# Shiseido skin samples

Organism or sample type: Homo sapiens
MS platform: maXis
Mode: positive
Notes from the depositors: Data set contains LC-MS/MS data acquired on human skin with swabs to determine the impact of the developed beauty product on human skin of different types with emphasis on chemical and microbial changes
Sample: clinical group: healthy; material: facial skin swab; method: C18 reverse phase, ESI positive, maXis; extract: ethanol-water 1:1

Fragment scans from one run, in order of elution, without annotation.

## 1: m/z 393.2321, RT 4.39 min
173.069[15], 201.097[17], 268.151[27], 310.919[13], 326.181[15], 339.109[15], 354.884[14], 364.214[13], 364.870[15], 393.234[100]

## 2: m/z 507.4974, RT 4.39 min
320.050[43], 321.938[53], 326.848[46], 331.847[42], 335.137[47], 342.878[44], 374.842[65], 380.378[47], 451.496[60], 505.339[100]

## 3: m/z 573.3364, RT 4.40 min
315.145[25], 422.215[30], 450.350[25], 453.338[27], 468.808[27], 504.766[25], 507.316[27], 515.900[25], 523.961[30], 573.329[100]

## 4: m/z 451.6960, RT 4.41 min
186.990[9], 189.164[7], 232.997[8], 349.009[8], 367.018[11], 431.183[17], 431.683[7], 440.188[100], 440.687[45], 441.196[12]

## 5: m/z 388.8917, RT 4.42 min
140.093[36], 314.846[39], 332.849[46], 334.853[37], 352.866[53], 368.876[61], 370.881[69], 380.866[47], 386.888[53], 388.894[100]

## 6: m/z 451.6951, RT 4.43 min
103.075[21], 204.997[31], 234.949[21], 367.015[23], 431.183[55], 432.179[19], 440.189[100], 440.689[53], 441.191[21], 449.271[30]

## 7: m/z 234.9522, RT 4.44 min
144.975[21], 189.040[18], 191.191[22], 194.955[17], 198.928[12], 199.934[11], 209.950[8], 216.941[20], 234.954[100]

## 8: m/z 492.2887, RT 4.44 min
87.092[6], 103.074[8], 117.093[10], 147.100[11], 173.094[6], 231.154[6], 489.289[6], 489.796[6], 490.278[7], 492.289[100]

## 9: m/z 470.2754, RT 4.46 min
103.067[12], 177.114[11], 205.160[14], 247.085[13], 352.867[13], 382.879[12], 432.812[11], 433.384[13], 457.493[11], 470.277[100]

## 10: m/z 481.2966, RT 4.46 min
103.073[63], 103.100[52], 133.085[59], 161.116[52], 327.832[52], 374.814[58], 446.857[67], 464.872[100], 478.951[52], 479.234[49]

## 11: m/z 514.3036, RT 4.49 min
103.075[19], 129.089[9], 177.106[11], 191.127[9], 314.848[8], 335.352[8], 443.399[9], 511.823[17], 512.291[10], 514.303[100]

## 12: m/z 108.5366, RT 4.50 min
87.003[100], 89.962[36], 96.011[56], 97.130[11]

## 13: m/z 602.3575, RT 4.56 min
103.082[9], 175.094[9], 177.115[8], 214.918[8], 288.154[7], 374.803[7], 524.854[9], 599.866[12], 600.344[9], 602.356[100]

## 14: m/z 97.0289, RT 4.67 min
96.995[25], 97.011[100], 97.040[24]

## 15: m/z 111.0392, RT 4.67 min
82.023[70], 87.005[100], 88.026[85]

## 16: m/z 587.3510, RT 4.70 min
103.076[6], 133.085[5], 147.101[7], 161.118[3], 304.198[3], 548.279[3], 584.342[9], 584.864[8], 585.378[8], 587.349[100]

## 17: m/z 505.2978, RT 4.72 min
89.060[12], 103.075[16], 147.100[35], 393.123[12], 439.468[12], 487.868[13], 502.289[14], 502.956[18], 503.312[26], 505.298[100]

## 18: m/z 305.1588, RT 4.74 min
171.162[6], 172.143[8], 189.076[7], 219.056[6], 232.948[5], 245.074[6], 262.924[6], 290.144[5], 294.096[5], 305.156[100]

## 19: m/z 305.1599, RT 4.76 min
109.062[5], 189.074[4], 197.069[5], 207.062[4], 243.858[4], 245.076[10], 250.912[4], 251.068[4], 255.874[5], 305.157[100]

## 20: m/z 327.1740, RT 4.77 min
119.039[20], 171.140[19], 211.092[23], 236.881[25], 264.135[21], 272.887[18], 290.897[25], 298.909[18], 308.916[32], 327.174[100]

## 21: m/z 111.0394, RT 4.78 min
74.978[4], 79.019[65], 88.024[100], 89.018[9], 91.027[10], 96.010[9], 97.029[82], 100.031[15], 102.990[10], 109.040[13]

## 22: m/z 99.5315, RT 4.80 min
79.018[50], 87.005[10], 88.022[100], 88.095[2], 97.028[85]

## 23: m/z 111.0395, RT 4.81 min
79.020[35], 88.023[100], 90.862[2], 91.029[14], 97.029[40], 97.084[19]

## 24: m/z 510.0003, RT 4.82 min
321.926[19], 489.316[21], 491.318[18], 491.792[20], 498.501[42], 507.308[50], 507.496[100], 507.814[23], 508.007[33], 510.006[38]

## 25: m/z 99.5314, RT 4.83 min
77.013[14], 79.017[100], 80.991[6], 81.032[9], 87.000[14], 88.024[62], 91.029[19], 96.012[13], 97.028[44]

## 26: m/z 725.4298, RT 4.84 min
189.047[3], 444.855[3], 458.817[3], 501.758[3], 587.462[3], 614.246[3], 630.300[3], 695.237[3], 723.454[10], 725.430[100]

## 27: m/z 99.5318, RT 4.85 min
79.019[17], 87.003[8], 88.024[100], 97.029[52]

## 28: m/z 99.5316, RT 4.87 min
79.018[76], 82.013[13], 88.024[100], 97.008[15], 97.028[41]

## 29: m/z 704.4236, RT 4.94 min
265.170[13], 285.177[11], 370.127[12], 471.486[13], 518.811[12], 663.059[11], 690.282[11], 701.935[15], 702.440[17], 704.421[100]

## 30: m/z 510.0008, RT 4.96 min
95.014[20], 133.092[19], 147.106[18], 342.898[18], 425.055[18], 451.508[42], 480.516[19], 498.490[38], 506.816[29], 507.498[100]

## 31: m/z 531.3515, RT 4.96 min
211.943[11], 244.906[10], 321.928[10], 335.819[10], 404.485[13], 507.503[32], 511.020[13], 529.288[9], 529.343[11], 531.351[100]

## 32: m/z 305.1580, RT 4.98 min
164.066[5], 195.878[5], 263.077[3], 268.259[4], 279.075[5], 288.884[4], 291.085[4], 303.157[3], 303.183[5], 305.160[100]

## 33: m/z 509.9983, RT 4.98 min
257.915[22], 344.653[17], 441.499[20], 442.814[17], 480.478[29], 486.142[17], 491.306[18], 498.497[98], 498.609[18], 507.502[100]

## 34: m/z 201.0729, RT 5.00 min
139.128[6], 148.975[8], 156.921[10], 162.132[7], 176.989[5], 179.004[7], 184.968[5], 195.001[12], 196.988[5], 201.074[100]

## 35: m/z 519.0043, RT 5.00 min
265.125[12], 368.161[12], 383.281[14], 395.480[12], 498.490[36], 498.983[20], 502.927[13], 507.496[100], 507.992[38], 516.502[25]

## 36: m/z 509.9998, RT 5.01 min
109.102[37], 161.120[32], 177.112[47], 183.175[86], 227.202[44], 271.227[40], 461.825[32], 498.492[52], 507.495[100], 508.005[64]

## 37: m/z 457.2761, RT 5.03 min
314.838[11], 378.844[10], 398.459[10], 404.850[11], 405.863[11], 408.474[13], 427.387[11], 430.846[13], 436.255[11], 457.277[100]

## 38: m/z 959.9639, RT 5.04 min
201.011[7], 225.162[6], 653.308[7], 661.695[7], 774.160[8], 821.880[6], 871.757[8], 907.085[6], 920.696[6], 959.965[100]

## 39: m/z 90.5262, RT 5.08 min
79.016[77], 81.523[36], 88.023[100], 90.527[35]

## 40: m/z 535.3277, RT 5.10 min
103.076[18], 117.092[13], 177.117[8], 271.923[10], 360.862[7], 532.320[9], 532.359[8], 532.839[12], 533.343[14], 535.325[100]

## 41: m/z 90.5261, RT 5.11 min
88.023[100], 90.527[49]

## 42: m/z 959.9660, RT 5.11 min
379.470[7], 415.255[7], 575.032[5], 621.739[6], 675.317[10], 772.153[7], 777.624[5], 871.229[6], 940.594[6], 959.965[100]

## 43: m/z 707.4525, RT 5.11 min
310.378[5], 454.747[4], 469.441[5], 486.429[4], 499.381[4], 575.074[4], 618.581[6], 640.671[4], 641.726[4], 707.454[100]

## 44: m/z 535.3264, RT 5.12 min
103.075[8], 133.093[7], 262.921[11], 272.923[6], 273.911[6], 470.501[7], 508.819[7], 532.309[13], 533.354[6], 535.324[100]

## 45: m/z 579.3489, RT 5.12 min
223.931[7], 312.164[7], 403.104[7], 465.294[9], 499.985[7], 576.378[10], 576.539[7], 577.371[12], 577.411[8], 579.351[100]

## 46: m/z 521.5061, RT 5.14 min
117.090[11], 277.926[14], 438.956[12], 472.814[12], 498.489[29], 499.857[14], 507.496[100], 508.002[11], 511.023[13], 519.005[11]

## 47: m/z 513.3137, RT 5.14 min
117.091[41], 147.100[29], 442.482[20], 463.815[19], 482.716[19], 498.495[20], 498.995[22], 508.025[30], 511.296[26], 513.310[100]

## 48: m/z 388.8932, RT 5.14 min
89.058[22], 316.848[32], 331.902[20], 334.851[24], 339.900[20], 368.883[45], 370.896[23], 386.874[35], 387.228[32], 388.893[100]

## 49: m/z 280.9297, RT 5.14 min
139.078[43], 221.078[35], 223.929[45], 235.790[36], 240.946[34], 249.939[46], 268.139[38], 269.211[37], 269.921[100], 271.933[43]

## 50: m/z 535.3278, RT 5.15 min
253.913[33], 315.340[34], 429.369[32], 429.852[34], 460.817[38], 498.959[45], 532.378[44], 533.212[38], 533.328[49], 535.322[100]

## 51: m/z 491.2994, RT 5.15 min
157.098[19], 223.926[15], 232.934[30], 387.225[17], 417.841[16], 431.515[16], 445.810[19], 488.317[16], 489.332[16], 491.303[100]

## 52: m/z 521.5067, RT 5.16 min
241.930[17], 300.118[18], 350.408[16], 453.955[21], 498.497[52], 499.005[26], 506.821[25], 507.501[100], 507.995[38], 519.331[28]

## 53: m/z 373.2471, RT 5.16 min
100.050[28], 101.055[24], 256.259[24], 277.345[38], 313.009[22], 313.214[100], 345.899[39], 353.409[26], 353.901[21], 373.251[51]

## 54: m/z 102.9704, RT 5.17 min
84.959[100], 84.997[9], 86.997[12], 88.023[30], 97.031[20], 102.968[13]

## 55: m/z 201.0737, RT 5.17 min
148.036[20], 152.806[7], 158.968[11], 176.979[18], 183.958[19], 184.943[15], 186.957[7], 201.076[100]

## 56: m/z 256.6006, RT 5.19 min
135.084[33], 136.084[18], 169.054[44], 219.097[17], 227.088[28], 234.931[17], 236.088[49], 239.152[29], 245.093[93], 254.100[100]

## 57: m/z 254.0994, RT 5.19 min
198.936[33], 199.173[20], 202.951[14], 216.937[14], 232.937[21], 234.950[100], 235.949[18], 245.091[55], 249.941[14], 254.098[48]

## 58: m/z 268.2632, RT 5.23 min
158.927[3], 167.108[8], 211.198[6], 230.933[3], 231.890[8], 249.219[7], 250.941[17], 252.992[2], 261.202[1], 268.263[100]

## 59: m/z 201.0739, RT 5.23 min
182.957[14], 182.983[11], 184.965[9], 185.053[11], 201.073[100]

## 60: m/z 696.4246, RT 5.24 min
103.076[5], 177.109[4], 199.103[4], 458.818[3], 505.804[4], 623.253[3], 693.411[8], 693.940[10], 694.430[8], 696.427[100]
